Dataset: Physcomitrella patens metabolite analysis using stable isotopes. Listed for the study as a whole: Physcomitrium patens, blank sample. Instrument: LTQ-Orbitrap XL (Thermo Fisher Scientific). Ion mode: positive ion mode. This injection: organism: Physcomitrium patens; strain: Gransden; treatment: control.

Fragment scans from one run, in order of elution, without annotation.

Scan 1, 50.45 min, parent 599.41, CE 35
[581.42,10000]|[431.30,2440]|[377.30,2430]|[563.38,2080]|[541.33,2062]|
[507.32,1573]|[209.20,1140]|[233.23,1126]|[417.27,1121]|[459.43,1077]

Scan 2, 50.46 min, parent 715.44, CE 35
[553.36,10000]|[697.32,1305]|[535.41,767]|[461.38,748]|[679.51,670]|
[661.40,447]|[551.44,318]|[443.39,310]|[595.43,294]|[643.41,245]

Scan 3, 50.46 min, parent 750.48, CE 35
[587.52,10000]|[732.28,8867]|[731.54,8125]|[733.36,5781]|[663.41,3447]|
[713.49,2397]|[714.52,2200]|[690.35,2072]|[686.41,1960]|[658.48,1953]

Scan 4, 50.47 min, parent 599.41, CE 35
[583.24,10000]|[582.47,8101]|[479.04,2996]|[581.39,2423]|[377.19,1534]|
[564.37,1161]|[378.25,1130]|[365.39,1010]|[363.29,970]|[557.47,938]

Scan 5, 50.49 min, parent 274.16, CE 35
[196.17,10000]|[197.16,1287]|[170.08,284]|[105.15,280]

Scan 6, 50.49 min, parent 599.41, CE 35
[581.42,10000]|[431.32,2656]|[377.19,2467]|[563.50,2153]|[507.38,1655]|
[541.39,1499]|[417.25,1393]|[233.26,1371]|[221.17,1164]|[499.43,1130]

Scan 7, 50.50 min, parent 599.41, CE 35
[583.14,10000]|[582.50,7129]|[581.52,5532]|[479.04,4707]|[377.35,1294]|
[431.23,1263]|[541.27,1217]|[221.11,1171]|[508.41,1122]|[363.33,1116]

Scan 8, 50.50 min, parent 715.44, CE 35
[553.43,10000]|[697.38,1251]|[535.43,833]|[461.39,800]|[679.39,728]|
[661.40,471]|[551.51,340]|[595.38,287]|[443.54,271]|[643.42,260]

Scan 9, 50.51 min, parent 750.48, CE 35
[587.48,10000]|[731.62,9971]|[732.45,5991]|[588.56,5957]|[687.28,3477]|
[714.44,2407]|[691.24,2385]|[713.53,2225]|[606.18,2162]|[733.36,2028]

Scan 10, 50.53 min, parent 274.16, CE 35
[196.15,10000]|[197.16,1310]|[170.13,320]|[105.11,252]

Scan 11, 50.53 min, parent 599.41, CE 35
[581.39,10000]|[377.25,2386]|[431.25,2091]|[563.32,1812]|[507.24,1681]|
[541.43,1250]|[417.25,1171]|[233.26,1034]|[209.15,999]|[221.09,986]

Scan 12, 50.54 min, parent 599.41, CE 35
[582.88,10000]|[479.06,4705]|[581.42,2416]|[557.23,1117]|[363.25,828]|
[431.36,711]|[378.34,692]|[375.34,662]|[377.28,633]|[564.35,601]

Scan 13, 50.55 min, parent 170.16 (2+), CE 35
[252.17,10000]|[238.21,4402]|[59.02,3577]|[280.22,3264]|[58.01,2583]|
[60.11,1810]|[253.18,1329]|[140.61,1069]|[266.25,921]|[281.34,573]

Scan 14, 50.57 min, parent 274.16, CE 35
[196.12,10000]|[170.16,299]|[105.14,236]

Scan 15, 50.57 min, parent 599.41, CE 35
[583.08,10000]|[478.96,8750]|[582.40,6108]|[581.35,3071]|[375.19,1677]|
[557.29,1281]|[209.28,1206]|[363.32,1066]|[221.17,1050]|[377.30,1013]

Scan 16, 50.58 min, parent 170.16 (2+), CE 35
[252.28,10000]|[58.99,4014]|[238.17,3582]|[280.28,2805]|[58.02,2695]|
[60.06,1440]|[253.32,1091]|[140.60,1049]|[281.20,898]|[266.25,826]

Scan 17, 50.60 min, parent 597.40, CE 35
[581.28,10000]|[479.01,5938]|[582.63,5562]|[583.34,3589]|[431.20,3301]|
[563.37,2422]|[377.30,2213]|[507.33,1843]|[209.16,1770]|[375.29,1743]

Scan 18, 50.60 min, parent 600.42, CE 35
[583.09,10000]|[479.01,8096]|[582.40,5303]|[581.39,3066]|[375.11,1378]|
[557.49,999]|[363.29,999]|[564.50,904]|[377.06,869]|[234.23,846]

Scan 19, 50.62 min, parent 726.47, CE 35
[515.42,10000]|[707.63,7559]|[533.11,4939]|[680.34,4204]|[544.28,3276]|
[422.36,3130]|[526.26,2979]|[708.63,2939]|[689.32,2898]|[440.26,2859]

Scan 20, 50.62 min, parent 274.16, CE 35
[196.09,10000]|[170.10,323]|[105.05,248]

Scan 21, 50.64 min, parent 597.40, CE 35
[583.03,10000]|[581.42,9141]|[479.05,6318]|[507.25,2922]|[563.30,2793]|
[377.36,2620]|[580.78,2610]|[431.35,2603]|[299.15,2025]|[233.19,1887]

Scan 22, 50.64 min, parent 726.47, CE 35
[515.46,10000]|[422.20,5420]|[533.00,3738]|[707.47,3120]|[526.39,3037]|
[708.54,2725]|[680.30,2693]|[544.33,1517]|[690.56,1515]|[681.25,1342]

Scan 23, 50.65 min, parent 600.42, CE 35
[583.21,10000]|[479.07,7749]|[582.53,5791]|[581.44,3164]|[557.24,1125]|
[363.26,1078]|[375.06,1055]|[377.35,850]|[299.28,804]|[221.28,704]

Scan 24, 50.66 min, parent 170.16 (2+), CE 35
[252.25,10000]|[238.19,3481]|[280.26,3342]|[59.02,3311]|[58.00,2240]|
[60.00,1409]|[140.64,1010]|[266.21,682]|[253.26,663]|[281.24,530]

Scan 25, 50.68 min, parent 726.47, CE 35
[529.36,10000]|[515.34,8604]|[691.27,7505]|[707.38,5645]|[679.28,5376]|
[532.94,3191]|[680.27,2849]|[709.21,2345]|[706.38,2261]|[708.39,2114]

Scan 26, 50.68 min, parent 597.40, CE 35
[581.30,10000]|[377.25,2042]|[563.37,2035]|[431.43,1906]|[507.32,1896]|
[541.45,1373]|[459.35,1109]|[221.15,1104]|[233.18,1006]|[365.34,965]

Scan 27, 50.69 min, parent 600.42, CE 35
[583.09,10000]|[479.05,7109]|[582.48,5249]|[581.44,3298]|[557.28,1075]|
[507.36,1011]|[377.29,989]|[363.30,975]|[221.31,799]|[541.37,784]

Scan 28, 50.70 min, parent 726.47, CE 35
[422.27,10000]|[544.42,5107]|[515.30,3582]|[708.57,3074]|[709.80,2742]|
[545.55,2734]|[526.39,2708]|[440.19,1726]|[523.49,1650]|[527.55,1567]

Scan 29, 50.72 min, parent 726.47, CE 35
[529.39,10000]|[691.30,7734]|[515.32,4592]|[679.51,2778]|[672.96,1915]|
[707.43,1902]|[680.27,1896]|[706.73,1812]|[708.33,1698]|[511.50,1459]

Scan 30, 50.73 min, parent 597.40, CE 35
[581.35,10000]|[507.35,2791]|[563.31,2144]|[377.26,2058]|[431.52,1904]|
[351.20,1548]|[459.35,1400]|[541.48,1238]|[233.12,1235]|[449.33,1216]

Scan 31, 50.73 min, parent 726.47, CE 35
[422.32,10000]|[526.39,5708]|[544.30,5171]|[709.23,4556]|[708.36,4270]|
[440.34,2839]|[545.51,2708]|[515.50,2231]|[527.24,1974]|[543.35,1952]

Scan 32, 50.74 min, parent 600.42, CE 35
[583.04,10000]|[479.08,5869]|[582.33,4224]|[581.38,3054]|[351.17,1075]|
[508.44,928]|[363.40,867]|[459.36,859]|[209.21,779]|[564.42,771]

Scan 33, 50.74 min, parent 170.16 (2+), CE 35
[252.20,10000]|[238.23,3560]|[59.02,3391]|[280.29,3115]|[58.00,2710]|
[60.04,1527]|[253.29,1078]|[140.58,968]|[266.26,673]|[281.26,574]

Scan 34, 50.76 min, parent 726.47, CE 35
[529.52,10000]|[691.30,8193]|[515.38,2646]|[528.84,2428]|[673.13,2223]|
[679.30,1774]|[532.97,1538]|[706.81,1520]|[680.30,1479]|[511.39,1415]

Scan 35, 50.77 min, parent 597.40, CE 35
[581.31,10000]|[507.29,3137]|[351.26,2832]|[377.31,2289]|[449.36,2126]|
[459.40,1804]|[431.38,1669]|[541.46,1390]|[209.18,1266]|[563.55,1257]

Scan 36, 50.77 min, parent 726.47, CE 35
[544.32,10000]|[526.48,8916]|[422.36,7402]|[545.19,5679]|[440.18,5186]|
[708.99,4763]|[498.61,4480]|[533.19,3606]|[677.27,3176]|[515.33,2898]

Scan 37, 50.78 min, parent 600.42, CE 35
[583.05,10000]|[582.41,8018]|[479.08,5771]|[581.50,2747]|[564.46,1539]|
[508.38,1434]|[221.11,1353]|[351.36,1274]|[363.35,1224]|[209.19,1195]

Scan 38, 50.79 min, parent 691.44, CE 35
[529.37,10000]|[673.41,999]|[655.35,666]|[511.39,505]|[637.35,434]|
[527.40,379]|[571.41,217]|[619.39,203]

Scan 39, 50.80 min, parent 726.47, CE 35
[529.45,10000]|[691.50,3547]|[690.87,2306]|[679.27,1982]|[707.50,1379]|
[511.46,1230]|[673.29,1226]|[515.19,1088]|[422.30,931]|[708.53,922]

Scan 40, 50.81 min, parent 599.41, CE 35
[581.30,10000]|[507.49,2695]|[377.20,2114]|[431.46,2086]|[351.25,2078]|
[459.34,1990]|[563.37,1897]|[541.31,1516]|[221.20,1469]|[233.27,1154]

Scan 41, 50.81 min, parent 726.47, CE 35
[422.28,10000]|[440.33,6753]|[545.27,5825]|[544.26,5723]|[526.30,5625]|
[708.87,2886]|[532.82,2661]|[423.11,2559]|[669.64,1948]|[707.75,1897]

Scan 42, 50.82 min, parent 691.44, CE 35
[529.42,10000]|[673.53,798]|[655.37,678]|[511.38,441]|[637.55,378]|
[527.48,335]|[619.51,245]|[672.85,208]

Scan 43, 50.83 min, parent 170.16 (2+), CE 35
[252.21,10000]|[238.18,4089]|[59.01,3730]|[280.23,3254]|[57.97,2542]|
[60.09,1573]|[253.31,1025]|[140.60,1018]|[266.25,875]|[281.27,776]

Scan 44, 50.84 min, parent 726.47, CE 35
[529.39,10000]|[690.86,2488]|[707.30,1992]|[691.55,1825]|[679.36,1633]|
[708.51,1239]|[680.12,1033]|[422.24,913]|[511.49,869]|[709.19,854]

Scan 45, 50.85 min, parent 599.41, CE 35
[581.31,10000]|[507.28,3672]|[377.23,2332]|[563.46,2313]|[431.20,1986]|
[221.18,1982]|[541.38,1879]|[351.22,1671]|[391.37,1608]|[459.39,1573]

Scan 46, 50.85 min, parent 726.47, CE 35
[422.32,10000]|[544.36,7749]|[526.44,4839]|[709.42,3323]|[440.38,3228]|
[543.64,2115]|[545.38,1619]|[423.27,1421]|[708.24,1331]|[565.07,1263]

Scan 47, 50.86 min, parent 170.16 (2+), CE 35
[252.28,10000]|[238.23,4099]|[59.03,3579]|[280.25,3284]|[58.09,2600]|
[60.04,1764]|[253.29,1122]|[140.61,1025]|[266.22,819]|[281.22,714]

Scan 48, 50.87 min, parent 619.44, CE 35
[601.37,10000]|[539.31,6484]|[600.58,5620]|[583.39,3108]|[526.32,2693]|
[352.24,2494]|[353.33,2261]|[221.21,2080]|[538.33,1823]|[527.47,1815]

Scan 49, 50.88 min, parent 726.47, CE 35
[529.39,10000]|[691.25,6431]|[544.34,4692]|[708.79,4248]|[422.23,3953]|
[706.70,3159]|[526.32,2710]|[679.63,2417]|[511.47,2314]|[543.27,2031]

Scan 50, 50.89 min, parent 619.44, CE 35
[601.38,10000]|[539.36,4978]|[600.43,4209]|[352.27,4158]|[526.38,3003]|
[538.20,2666]|[583.40,2316]|[353.38,1942]|[527.45,1936]|[221.14,1602]

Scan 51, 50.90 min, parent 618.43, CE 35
[538.31,10000]|[525.38,6157]|[600.35,5259]|[352.25,4700]|[526.38,4153]|
[599.46,3684]|[472.30,2617]|[221.09,1842]|[325.38,1377]|[582.47,1006]

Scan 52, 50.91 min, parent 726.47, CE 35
[422.21,10000]|[544.56,6675]|[543.72,5356]|[709.05,4441]|[526.34,4236]|
[440.27,3401]|[545.25,2610]|[515.52,2284]|[708.29,2229]|[691.35,2052]

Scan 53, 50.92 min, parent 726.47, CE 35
[707.39,10000]|[679.37,8906]|[709.31,7817]|[529.56,7617]|[422.41,7266]|
[544.37,5723]|[680.32,3606]|[691.34,3489]|[661.14,3386]|[708.23,2737]

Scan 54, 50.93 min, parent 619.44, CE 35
[601.48,10000]|[539.39,7803]|[600.78,6152]|[352.33,4102]|[538.27,3149]|
[353.30,2788]|[526.31,2759]|[527.48,2493]|[583.39,2372]|[473.28,1996]

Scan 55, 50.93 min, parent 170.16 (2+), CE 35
[252.21,10000]|[238.26,3923]|[59.00,3667]|[280.29,3027]|[57.97,2369]|
[60.04,1481]|[253.28,1199]|[140.71,1153]|[266.30,703]|[210.21,494]

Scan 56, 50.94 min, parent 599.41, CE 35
[581.32,10000]|[507.32,3406]|[221.20,2629]|[377.34,2260]|[563.35,1951]|
[391.28,1912]|[431.49,1482]|[541.41,1454]|[417.34,1307]|[299.21,1234]

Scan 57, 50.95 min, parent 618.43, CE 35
[538.30,10000]|[525.29,5122]|[600.39,4304]|[352.19,4075]|[599.40,3718]|
[526.48,3521]|[472.21,2153]|[325.22,1816]|[221.15,1595]|[581.43,894]

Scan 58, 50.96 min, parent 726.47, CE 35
[691.32,10000]|[529.43,7847]|[707.35,7139]|[680.24,6377]|[679.25,5659]|
[708.54,4631]|[690.17,4050]|[544.17,3354]|[706.26,2966]|[422.29,2859]

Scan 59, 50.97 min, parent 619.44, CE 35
[601.38,10000]|[539.33,6836]|[352.22,3267]|[600.46,3167]|[583.51,3062]|
[538.65,2544]|[353.29,2394]|[527.39,1982]|[473.35,1731]|[526.43,1652]

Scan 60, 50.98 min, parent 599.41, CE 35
[581.43,10000]|[507.43,2954]|[221.15,2306]|[377.26,2133]|[431.40,2123]|
[391.27,1542]|[563.40,1317]|[299.25,1148]|[541.20,1037]|[417.30,953]

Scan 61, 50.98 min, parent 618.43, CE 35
[538.42,10000]|[599.56,5762]|[600.41,4919]|[352.28,4658]|[525.31,4426]|
[526.46,3242]|[472.24,2556]|[221.15,1528]|[582.24,991]|[391.21,983]

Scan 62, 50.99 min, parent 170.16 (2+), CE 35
[252.19,10000]|[238.22,4026]|[59.05,3594]|[280.27,3247]|[58.03,2637]|
[60.00,1418]|[140.70,1147]|[266.24,912]|[253.32,828]|[281.22,754]

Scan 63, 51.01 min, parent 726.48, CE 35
[691.20,10000]|[529.36,6855]|[679.38,5972]|[680.43,4419]|[708.74,4080]|
[707.43,2668]|[643.39,2271]|[544.20,2186]|[545.12,1877]|[706.68,1796]

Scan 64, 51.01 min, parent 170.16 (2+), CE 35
[252.23,10000]|[238.18,3748]|[58.99,3440]|[280.25,2915]|[58.03,2161]|
[60.01,1508]|[140.59,1021]|[253.31,906]|[266.25,770]|[281.25,628]

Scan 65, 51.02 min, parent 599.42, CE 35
[581.29,10000]|[507.37,4915]|[221.21,2397]|[431.28,2013]|[563.39,1859]|
[377.32,1725]|[541.39,1479]|[391.31,1393]|[417.26,1082]|[209.29,1052]

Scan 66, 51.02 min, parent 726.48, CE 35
[544.36,10000]|[422.32,5664]|[709.40,5186]|[526.70,4456]|[691.40,2734]|
[708.49,2245]|[663.35,2161]|[682.36,1895]|[683.37,1892]|[423.32,1561]

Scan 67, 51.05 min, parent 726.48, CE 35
[529.34,10000]|[691.35,7310]|[690.46,2554]|[679.43,2164]|[707.59,2024]|
[680.42,1823]|[708.60,1740]|[709.37,1490]|[511.35,956]|[655.07,947]

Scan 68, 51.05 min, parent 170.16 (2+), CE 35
[252.25,10000]|[58.98,4351]|[238.27,4268]|[280.26,3381]|[58.03,2673]|
[60.03,2015]|[253.26,1744]|[140.61,1223]|[281.25,1107]|[239.26,794]

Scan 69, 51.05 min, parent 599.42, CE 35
[581.32,10000]|[507.41,3750]|[221.10,1968]|[563.32,1960]|[377.36,1611]|
[431.40,1608]|[391.45,1193]|[365.30,1045]|[541.43,1042]|[523.39,773]

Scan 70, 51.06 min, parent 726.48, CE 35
[709.50,10000]|[544.60,7734]|[545.29,5337]|[422.28,5190]|[440.27,4263]|
[359.40,2693]|[708.61,2534]|[689.78,2495]|[683.22,2463]|[670.77,2233]

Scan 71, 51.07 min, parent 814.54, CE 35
[796.54,10000]|[795.83,2439]|[552.46,1351]|[534.26,724]|[652.25,717]|
[339.29,657]|[617.35,574]|[613.34,514]|[504.61,437]|[502.28,369]

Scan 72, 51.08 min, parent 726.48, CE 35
[529.42,10000]|[691.30,6772]|[679.28,2244]|[690.61,1941]|[511.39,1338]|
[680.24,1240]|[673.12,1008]|[707.40,919]|[544.33,895]|[708.37,676]

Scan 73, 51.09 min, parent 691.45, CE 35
[529.34,10000]|[673.30,1177]|[655.47,766]|[511.40,616]|[637.42,548]|
[527.44,328]|[553.43,310]|[571.38,262]|[619.40,254]|[437.43,218]

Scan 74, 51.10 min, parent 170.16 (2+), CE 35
[252.23,10000]|[238.18,3613]|[58.99,3232]|[280.22,2949]|[58.03,2460]|
[60.00,1638]|[253.31,1077]|[266.23,883]|[140.59,850]|[281.22,810]

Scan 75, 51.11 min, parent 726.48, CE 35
[544.52,10000]|[709.42,7202]|[422.28,7168]|[708.53,3145]|[526.31,2671]|
[545.49,2644]|[527.48,2568]|[373.35,2496]|[646.27,2148]|[681.35,1927]

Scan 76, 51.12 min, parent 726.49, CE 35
[529.43,10000]|[691.40,7168]|[679.38,1769]|[680.37,1605]|[690.68,1600]|
[708.32,1125]|[706.58,1048]|[673.44,1040]|[709.40,1011]|[511.41,1000]

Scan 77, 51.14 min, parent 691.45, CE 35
[529.41,10000]|[673.46,996]|[655.31,807]|[637.35,549]|[511.43,516]|
[553.49,318]|[437.42,301]|[619.42,289]|[571.39,229]|[527.39,227]

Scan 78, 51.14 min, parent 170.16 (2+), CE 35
[252.21,10000]|[59.01,3557]|[238.17,3467]|[280.22,3113]|[58.00,2356]|
[60.01,1591]|[253.19,1460]|[281.11,1012]|[266.29,814]|[140.68,656]

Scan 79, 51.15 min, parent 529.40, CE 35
[511.43,10000]|[437.39,6675]|[419.35,2106]|[455.43,1016]|[493.45,705]|
[431.43,367]|[445.53,300]|[483.29,274]|[339.39,249]|[353.27,237]

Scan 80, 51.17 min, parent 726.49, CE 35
[680.27,10000]|[708.34,7368]|[422.39,6055]|[544.34,5815]|[707.34,5049]|
[691.02,4390]|[662.57,3716]|[529.25,2566]|[667.41,2286]|[578.14,2260]

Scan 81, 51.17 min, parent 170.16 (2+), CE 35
[252.24,10000]|[59.03,4453]|[238.17,4189]|[280.26,3054]|[58.00,2634]|
[60.10,1610]|[253.26,1605]|[140.73,986]|[281.25,892]|[266.25,826]

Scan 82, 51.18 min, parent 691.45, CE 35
[529.41,10000]|[673.33,1171]|[655.41,992]|[511.38,563]|[637.38,453]|
[619.43,280]|[553.40,259]|[527.54,253]|[437.39,237]|[571.47,237]

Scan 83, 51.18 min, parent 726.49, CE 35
[709.46,10000]|[681.83,3325]|[544.37,2893]|[680.78,2827]|[543.26,2778]|
[691.16,2386]|[673.88,2075]|[691.97,2006]|[463.38,2004]|[708.28,1985]

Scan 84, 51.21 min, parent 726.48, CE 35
[680.26,10000]|[707.61,6294]|[708.53,5151]|[663.26,3611]|[544.35,3457]|
[681.19,2825]|[422.24,2406]|[529.25,2341]|[679.51,2179]|[676.51,2122]

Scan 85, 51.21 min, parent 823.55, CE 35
[661.49,10000]|[805.45,833]|[569.40,718]|[787.39,451]|[643.40,425]|
[659.49,309]|[587.41,224]|[551.43,224]|[769.56,215]

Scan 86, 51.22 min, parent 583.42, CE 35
[565.39,10000]|[491.46,3411]|[377.29,3398]|[363.33,1553]|[351.28,1472]|
[564.72,1376]|[233.17,1236]|[375.32,1064]|[547.55,1052]|[443.31,966]

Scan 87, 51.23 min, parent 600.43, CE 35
[582.44,10000]|[363.39,4167]|[581.58,3865]|[557.22,3459]|[508.37,2947]|
[585.36,2455]|[299.20,2163]|[564.32,2147]|[221.11,2144]|[223.27,2091]

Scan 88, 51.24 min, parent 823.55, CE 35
[661.40,10000]|[662.50,2413]|[643.42,699]|[569.32,630]|[805.53,530]|
[787.41,374]|[804.93,333]|[769.43,321]

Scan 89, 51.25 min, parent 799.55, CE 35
[637.45,10000]|[781.43,801]|[619.55,591]|[763.45,464]|[545.46,367]|
[745.48,270]|[635.57,269]

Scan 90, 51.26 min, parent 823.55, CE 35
[662.50,10000]|[661.65,2488]|[806.53,917]|[570.51,691]|[788.54,494]|
[644.53,478]|[660.70,418]|[770.60,280]|[552.54,230]

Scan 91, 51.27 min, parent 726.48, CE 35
[707.55,10000]|[680.06,9946]|[708.47,9697]|[422.14,4116]|[681.30,4026]|
[515.35,3120]|[440.23,2627]|[691.41,2576]|[526.31,2571]|[690.61,2377]

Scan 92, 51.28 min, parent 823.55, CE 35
[661.44,10000]|[662.51,2330]|[805.48,627]|[643.48,623]|[569.45,491]|
[787.45,448]|[659.52,247]|[551.48,246]

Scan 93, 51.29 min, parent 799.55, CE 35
[637.48,10000]|[619.44,781]|[781.61,528]|[545.46,468]|[763.37,435]|
[635.42,299]|[649.60,212]|[745.51,206]

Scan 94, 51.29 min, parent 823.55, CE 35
[662.47,10000]|[661.45,4167]|[806.52,740]|[570.39,526]|[644.48,502]|
[788.50,447]|[805.67,414]|[674.58,303]|[552.47,291]|[569.35,260]

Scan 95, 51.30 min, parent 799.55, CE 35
[638.52,10000]|[637.51,1799]|[782.52,872]|[620.61,519]|[764.50,493]|
[636.66,406]|[546.43,363]|[746.45,247]|[619.78,225]

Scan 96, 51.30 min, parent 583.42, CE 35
[565.24,10000]|[377.23,3103]|[491.35,2827]|[547.46,1500]|[363.38,1388]|
[351.26,1048]|[233.30,919]|[375.22,889]|[167.11,807]|[259.15,707]

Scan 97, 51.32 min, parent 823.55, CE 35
[661.43,10000]|[662.50,2362]|[805.37,676]|[643.44,629]|[569.39,500]|
[787.49,338]|[769.48,263]

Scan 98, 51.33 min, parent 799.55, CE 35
[637.49,10000]|[781.49,716]|[619.43,608]|[545.43,377]|[763.69,358]|
[635.50,318]|[745.45,242]

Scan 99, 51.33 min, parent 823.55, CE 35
[662.51,10000]|[661.50,2109]|[806.44,914]|[644.56,561]|[788.54,551]|
[570.47,465]|[770.48,342]|[660.33,319]|[752.52,238]|[552.57,217]

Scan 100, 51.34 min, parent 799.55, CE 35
[638.51,10000]|[637.79,3098]|[637.01,1060]|[782.49,830]|[620.51,589]|
[764.45,567]|[546.52,334]|[781.85,317]|[728.54,221]|[619.50,214]
